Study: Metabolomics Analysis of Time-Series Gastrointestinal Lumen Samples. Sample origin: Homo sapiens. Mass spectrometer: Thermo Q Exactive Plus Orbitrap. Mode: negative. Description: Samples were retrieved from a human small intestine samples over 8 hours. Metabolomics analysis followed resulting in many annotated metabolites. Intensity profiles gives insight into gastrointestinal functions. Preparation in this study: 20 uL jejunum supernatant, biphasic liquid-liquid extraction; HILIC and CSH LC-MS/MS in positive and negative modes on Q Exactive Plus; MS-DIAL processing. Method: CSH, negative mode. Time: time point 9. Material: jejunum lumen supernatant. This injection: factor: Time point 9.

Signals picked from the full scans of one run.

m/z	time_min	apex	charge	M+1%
393.2947	7.69	1.9e5	-	-
709.6090	7.69	1.1e5	-	-
619.4602	7.70	2.0e5	-	-
684.5919	7.70	1.6e5	-	-
706.6347	7.70	1.5e5	-	-
682.5909	7.70	3.1e5	-	-
116.9270	7.70	1.4e5	-	-
414.8859	7.70	1.2e5	-	-
404.9504	7.70	1.0e5	-	-
412.9166	7.71	1.2e5	-	-
213.1328	7.72	1.5e5	-	-
269.0877	7.72	1.0e5	-	-
656.5742	7.72	6.5e5	-	-
683.5930	7.72	2.9e5	-	-
658.5725	7.72	2.3e5	1	66
666.6034	7.72	1.1e5	-	-
680.6182	7.73	2.5e5	1	58
398.9860	7.73	1.1e5	-	-
115.9192	7.73	1.6e5	-	-
409.2434	7.73	1.1e5	-	-
215.0805	7.73	8.1e4	-	-
657.5772	7.74	2.9e5	-	-
220.0190	7.74	1.3e5	-	-
213.0179	7.74	1.0e5	-	-
334.1060	7.75	1.1e5	-	-
135.0343	7.76	2.5e5	-	-
215.0813	7.76	7.3e4	-	-
707.5971	7.76	2.0e5	-	-
549.5600	7.76	1.6e5	-	-
135.0344	7.78	2.3e5	-	-
143.1062	7.79	2.8e5	-	-
137.0260	7.79	1.5e5	-	-
708.5999	7.79	1.3e5	-	-
114.9347	7.79	1.1e5	-	-
146.0233	7.80	1.1e5	-	-
577.4131	7.81	2.2e5	-	-
220.9948	7.81	1.1e5	-	-
135.0343	7.82	2.5e5	-	-
148.1116	7.82	1.6e5	-	-
216.0760	7.82	1.1e5	-	-
383.1737	7.82	1.1e5	-	-
212.1267	7.83	7.5e5	-	-
211.2264	7.83	2.3e5	-	-
215.0813	7.83	1.0e5	-	-
213.0889	7.84	1.6e5	-	-
310.9011	7.85	1.7e5	-	-
297.9966	7.85	1.3e5	-	-
507.3733	7.85	1.2e5	-	-
141.0471	7.85	1.2e5	-	-
136.9896	7.85	1.1e5	-	-
256.0819	7.85	1.1e5	-	-
322.8931	7.85	9.2e4	-	-
311.1678	7.86	1.7e5	-	-
155.9455	7.86	1.6e5	-	-
156.9419	7.86	1.3e5	-	-
486.8988	7.86	1.2e5	-	-
215.0813	7.87	1.1e5	-	-
269.0877	7.87	1.1e5	-	-
212.0995	7.88	2.0e5	-	-
232.9783	7.88	1.5e5	-	-
217.0379	7.88	1.1e5	-	-
370.2425	7.89	1.3e5	-	-
220.9949	7.89	1.2e5	-	-
142.0396	7.89	1.2e5	-	-
391.2725	7.89	1.1e5	-	-
135.0342	7.92	2.3e5	-	-
146.9644	7.92	1.3e5	-	-
212.0477	7.93	2.5e5	-	-
819.6380	7.93	1.2e5	-	-
212.0960	7.94	2.1e5	-	-
213.0889	7.94	1.7e5	-	-
211.2229	7.94	9.3e4	-	-
215.0810	7.95	1.1e5	-	-
398.9856	7.95	9.6e4	-	-
344.1344	7.98	1.6e5	-	-
218.9623	7.98	1.1e5	-	-
292.8906	7.98	1.7e5	-	-
426.9809	7.98	1.3e5	-	-
418.9116	7.98	1.2e5	-	-
440.9966	7.99	1.5e5	-	-
139.0055	8.00	3.8e5	-	-
305.0585	8.02	1.5e5	-	-
215.0812	8.03	1.1e5	-	-
212.0994	8.03	2.7e5	-	-
212.0449	8.03	2.0e5	-	-
155.9454	8.03	1.4e5	-	-
212.0517	8.04	3.1e5	-	-
288.9080	8.04	1.3e5	-	-
213.1329	8.05	1.6e5	-	-
256.0820	8.05	1.1e5	-	-
137.0260	8.06	2.4e5	-	-
508.9351	8.06	1.0e5	-	-
620.4613	8.06	9.8e4	-	-
670.5895	8.06	5.2e5	1	51
393.2944	8.06	2.1e5	-	-
694.6343	8.07	2.4e5	1	54
141.0218	8.07	1.4e5	-	-
186.1124	8.07	1.2e5	-	-
140.9842	8.09	2.1e5	-	-
297.9967	8.09	1.5e5	-	-
269.0876	8.09	1.4e5	-	-
194.9874	8.09	1.2e5	-	-
450.3135	8.09	1.2e5	-	-
211.2249	8.10	3.0e5	-	-
212.9268	8.10	2.9e5	-	-
414.8862	8.11	9.8e4	-	-
157.1219	8.11	4.4e5	-	-
135.0343	8.11	2.2e5	-	-
212.0125	8.12	2.5e5	-	-
239.0950	8.12	9.1e4	-	-
233.9231	8.12	1.4e5	-	-
215.0806	8.13	9.4e4	-	-
492.3608	8.13	1.5e5	-	-
213.0223	8.13	1.3e5	-	-
413.0017	8.15	1.2e5	-	-
282.2509	8.16	2.0e5	-	-
128.0031	8.16	1.3e5	-	-
115.9191	8.16	1.3e5	-	-
482.3316	8.16	1.2e5	-	-
220.0190	8.19	1.4e5	-	-
135.0343	8.20	2.3e5	-	-
404.9506	8.20	1.1e5	-	-
215.0802	8.20	1.0e5	-	-
409.2435	8.20	1.0e5	-	-
212.0482	8.21	1.0e5	-	-
463.0112	8.21	9.9e4	-	-
212.1263	8.21	5.6e5	-	-
135.0341	8.21	3.0e5	-	-
212.0959	8.21	2.6e5	-	-
619.4599	8.23	2.1e5	1	30
683.5813	8.23	2.0e5	1	53
434.3374	8.23	1.4e5	-	-
316.9833	8.23	1.4e5	-	-
396.9293	8.23	2.1e5	-	-
126.0908	8.25	1.4e5	-	-
418.9659	8.25	1.0e5	-	-
212.0993	8.25	2.0e5	-	-
213.0889	8.25	1.8e5	-	-
213.1356	8.26	1.4e5	-	-
440.9476	8.26	1.1e5	-	-
292.8905	8.27	1.8e5	-	-
212.9261	8.28	2.5e5	-	-
211.2268	8.28	2.1e5	-	-
199.1693	8.28	1.4e5	-	-
186.1124	8.28	1.2e5	-	-
310.9013	8.29	1.5e5	-	-
176.9823	8.29	1.4e5	-	-
383.1736	8.29	1.1e5	-	-
143.1062	8.29	3.4e5	-	-
213.0890	8.29	1.7e5	-	-
140.9839	8.29	1.6e5	-	-
213.0226	8.30	1.4e5	-	-
262.9754	8.30	1.2e5	-	-
121.0279	8.31	1.6e5	-	-
212.0126	8.31	2.9e5	-	-
135.0341	8.31	2.6e5	-	-
137.0259	8.31	1.8e5	-	-
227.2007	8.31	1.0e5	-	-
215.0670	8.32	8.7e4	-	-
116.0239	8.32	9.5e4	-	-
211.2260	8.33	2.4e5	-	-
212.9271	8.33	2.3e5	-	-
141.0517	8.33	1.7e5	-	-
819.6377	8.34	1.2e5	-	-
217.0380	8.34	1.1e5	-	-
684.6050	8.35	4.3e5	1	45
215.0807	8.35	1.1e5	-	-
708.6495	8.36	2.2e5	1	31
248.9962	8.37	1.0e5	-	-
146.0232	8.39	1.2e5	-	-
137.0259	8.39	1.6e5	-	-
382.9140	8.40	1.8e5	-	-
135.0343	8.41	2.5e5	-	-
226.0897	8.41	1.6e5	-	-
332.9944	8.41	1.1e5	-	-
139.0055	8.42	3.9e5	-	-
210.9304	8.42	1.9e5	-	-
448.9958	8.42	1.3e5	-	-
192.9572	8.42	1.2e5	-	-
212.0517	8.43	2.6e5	-	-
450.3135	8.43	1.2e5	-	-
344.1345	8.44	1.7e5	-	-
141.0088	8.45	1.7e5	-	-
242.9846	8.46	1.2e5	-	-
138.0181	8.46	1.2e5	-	-
129.0905	8.47	1.3e5	-	-
370.2428	8.47	1.0e5	-	-
875.6513	8.48	1.3e5	-	-
332.2697	8.48	1.0e5	-	-
217.0070	8.48	7.5e4	-	-
141.0469	8.49	1.6e5	-	-
213.1357	8.49	1.5e5	-	-
819.6385	8.50	1.1e5	-	-
620.4627	8.50	1.1e5	-	-
137.0259	8.50	1.9e5	-	-
171.1376	8.52	1.7e5	-	-
140.9840	8.53	1.9e5	-	-
119.0235	8.53	1.1e5	-	-
336.9631	8.54	1.7e5	-	-
286.1104	8.55	1.2e5	-	-
215.0810	8.55	1.1e5	-	-
148.1117	8.56	1.8e5	-	-
213.0888	8.57	1.5e5	-	-
316.9835	8.57	1.4e5	-	-
141.0455	8.57	1.8e5	-	-
414.8862	8.58	1.1e5	-	-
291.0429	8.59	1.6e5	-	-
212.0960	8.60	2.6e5	-	-
115.9191	8.60	1.3e5	-	-
139.0055	8.62	4.0e5	-	-
336.9087	8.62	1.4e5	-	-
445.2203	8.62	2.1e5	-	-
278.9381	8.62	1.1e5	-	-
212.0550	8.63	4.3e5	-	-
142.0395	8.63	1.1e5	-	-
141.0517	8.64	2.0e5	-	-
213.0201	8.64	1.6e5	-	-
591.6078	8.65	1.8e5	-	-
141.0104	8.65	1.7e5	-	-
116.9270	8.65	1.5e5	-	-
394.2617	8.65	1.2e5	-	-
344.9782	8.66	1.8e5	-	-
409.2437	8.66	1.2e5	-	-
212.9268	8.66	3.1e5	-	-
211.2260	8.66	3.1e5	-	-
282.2510	8.66	2.1e5	-	-
156.9422	8.66	1.4e5	-	-
311.1677	8.68	2.3e5	-	-
379.2676	8.68	1.6e5	-	-
300.9115	8.68	1.4e5	-	-
494.9196	8.68	1.1e5	-	-
218.9625	8.68	9.4e4	-	-
486.8989	8.69	1.3e5	-	-
137.0260	8.70	2.0e5	-	-
135.0343	8.71	2.7e5	-	-
279.2319	8.71	1.3e5	-	-
507.3723	8.71	1.7e5	-	-
619.4604	8.72	2.9e5	1	47
426.9320	8.72	1.8e5	-	-
141.0218	8.72	1.5e5	-	-
439.2819	8.72	1.5e5	-	-
805.4189	8.72	1.3e5	-	-
305.0585	8.73	2.0e5	-	-
176.9823	8.73	1.8e5	-	-
141.0089	8.73	1.6e5	-	-
482.3320	8.73	1.3e5	-	-
140.9847	8.74	2.1e5	-	-
344.9293	8.74	2.0e5	-	-
212.0994	8.75	1.5e5	-	-
233.9231	8.75	1.5e5	-	-
141.0470	8.77	1.9e5	-	-
232.9782	8.77	1.5e5	-	-
434.9798	8.77	1.2e5	-	-
154.9947	8.77	7.4e4	-	-
215.0809	8.77	1.1e5	-	-
379.2676	8.79	1.2e5	-	-
192.9572	8.79	1.1e5	-	-
143.1062	8.80	3.8e5	-	-
212.0960	8.80	2.7e5	-	-
212.0479	8.80	2.2e5	-	-
227.2007	8.80	1.2e5	-	-
137.0260	8.81	2.3e5	-	-
297.1522	8.81	1.1e5	-	-
412.9168	8.81	1.2e5	-	-
809.6444	8.82	1.2e5	-	-
404.9506	8.82	1.2e5	-	-
181.0080	8.82	1.0e5	-	-
391.2745	8.83	1.2e5	-	-
325.1834	8.84	1.7e5	-	-
264.0156	8.85	1.1e5	-	-
619.4609	8.85	1.7e5	-	-
334.1059	8.85	1.2e5	-	-
213.1353	8.87	1.6e5	-	-
374.8938	8.88	1.0e5	-	-
300.9114	8.89	1.4e5	-	-
233.9230	8.89	1.4e5	-	-
219.0061	8.89	1.2e5	-	-
434.9800	8.89	1.2e5	-	-
159.9776	8.89	1.1e5	-	-
140.9832	8.91	1.4e5	-	-
398.9858	8.92	2.0e5	-	-
483.3262	8.92	1.7e5	-	-
820.6402	8.92	1.1e5	-	-
217.0067	8.92	1.0e5	-	-
136.9896	8.93	1.3e5	-	-
379.2674	8.93	1.2e5	-	-
212.0517	8.94	3.4e5	-	-
135.0343	8.94	2.6e5	-	-
263.0119	8.94	1.4e5	-	-
418.9116	8.95	1.5e5	-	-
314.9269	8.96	3.1e5	-	-
383.1736	8.96	1.3e5	-	-
137.0259	8.97	2.0e5	-	-
445.3526	8.97	1.1e5	-	-
211.2259	8.97	3.1e5	-	-
140.9844	8.98	2.3e5	-	-
439.2823	8.99	1.6e5	-	-
465.3238	8.99	1.3e5	-	-
135.0343	9.00	2.2e5	-	-
213.0891	9.00	1.7e5	-	-
210.9305	9.00	1.6e5	-	-
227.2006	9.00	1.2e5	-	-
373.0457	9.00	1.1e5	-	-
370.8675	9.02	1.2e5	-	-
137.0260	9.02	1.9e5	-	-
211.0661	9.02	1.1e5	-	-
336.9089	9.04	1.4e5	-	-
292.0099	9.04	1.1e5	-	-
135.0342	9.05	2.4e5	-	-
494.9199	9.05	1.3e5	-	-
146.0232	9.05	1.3e5	-	-
212.0993	9.07	2.1e5	-	-
352.9767	9.07	1.2e5	-	-
119.0235	9.07	1.1e5	-	-
316.1030	9.08	1.6e5	-	-
384.9703	9.08	1.1e5	-	-
284.2669	9.11	1.7e5	-	-
215.0807	9.11	8.2e4	-	-
445.2202	9.12	1.8e5	-	-
135.0342	9.12	2.4e5	-	-
137.0259	9.13	2.0e5	-	-
212.0484	9.13	1.9e5	-	-
213.0891	9.14	1.8e5	-	-
156.9795	9.14	1.4e5	-	-
332.9945	9.14	1.2e5	-	-
269.0875	9.15	2.0e5	-	-
213.1358	9.15	1.6e5	-	-
463.0110	9.15	1.6e5	-	-
126.0908	9.15	1.3e5	-	-
414.8865	9.15	1.1e5	-	-
819.6384	9.15	1.6e5	-	-
277.0276	9.15	9.1e4	-	-
344.9292	9.16	2.1e5	-	-
507.3724	9.16	1.8e5	-	-
777.5905	9.16	1.5e5	-	-
310.9013	9.17	1.6e5	-	-
370.8675	9.17	1.2e5	-	-
159.9774	9.17	9.7e4	-	-
218.9625	9.17	7.4e4	-	-
116.9269	9.19	1.6e5	-	-
213.1330	9.20	1.6e5	-	-
141.0091	9.20	1.5e5	-	-
508.9349	9.20	1.4e5	-	-
135.0343	9.20	2.6e5	-	-
212.0997	9.21	2.7e5	-	-
316.9833	9.21	1.6e5	-	-
115.9191	9.21	1.3e5	-	-
300.0084	9.21	1.2e5	-	-
373.0456	9.22	1.1e5	-	-
374.0130	9.22	7.5e4	-	-
418.9662	9.22	1.3e5	-	-
215.0809	9.22	1.1e5	-	-
212.0960	9.23	2.6e5	-	-
227.2007	9.23	1.3e5	-	-
577.4127	9.24	1.3e5	-	-
270.9742	9.24	1.3e5	-	-
239.0947	9.25	1.2e5	-	-
482.9847	9.25	7.3e4	-	-
266.9625	9.28	1.1e5	-	-
426.9808	9.29	1.8e5	-	-
280.9774	9.30	1.1e5	-	-
148.1117	9.31	1.8e5	-	-
483.3265	9.31	1.2e5	-	-
213.0891	9.32	1.8e5	-	-
370.8674	9.32	7.2e4	-	-
508.9352	9.33	1.4e5	-	-
370.2425	9.33	1.4e5	-	-
211.2259	9.34	2.8e5	-	-
287.9934	9.34	1.8e5	-	-
215.0815	9.34	1.2e5	-	-
196.0238	9.34	1.2e5	-	-
212.9267	9.35	2.6e5	-	-
398.9859	9.35	1.7e5	-	-
374.8934	9.35	1.2e5	-	-
143.0196	9.36	2.7e5	-	-
239.0948	9.36	1.2e5	-	-
269.2477	9.39	1.2e5	-	-
795.5928	9.39	1.2e5	-	-
245.0672	9.39	7.3e4	-	-
186.1123	9.39	1.8e5	-	-
306.0257	9.39	1.5e5	-	-
404.8961	9.39	1.4e5	-	-
434.3371	9.41	1.7e5	-	-
220.9948	9.41	1.5e5	-	-
157.0106	9.41	1.1e5	-	-
276.9420	9.41	2.5e5	-	-
316.9834	9.41	2.1e5	-	-
494.9198	9.41	7.6e4	-	-
633.6539	9.42	1.4e5	-	-
404.9504	9.42	1.2e5	-	-
135.0343	9.43	2.4e5	-	-
747.6073	9.44	3.5e5	-	-
748.6121	9.44	2.9e5	1	51
212.0995	9.44	2.0e5	-	-
439.2823	9.44	1.5e5	-	-
483.3262	9.44	1.4e5	-	-
300.0085	9.44	1.4e5	-	-
383.1736	9.44	1.3e5	-	-
482.3320	9.44	1.3e5	-	-
805.6222	9.44	1.2e5	-	-
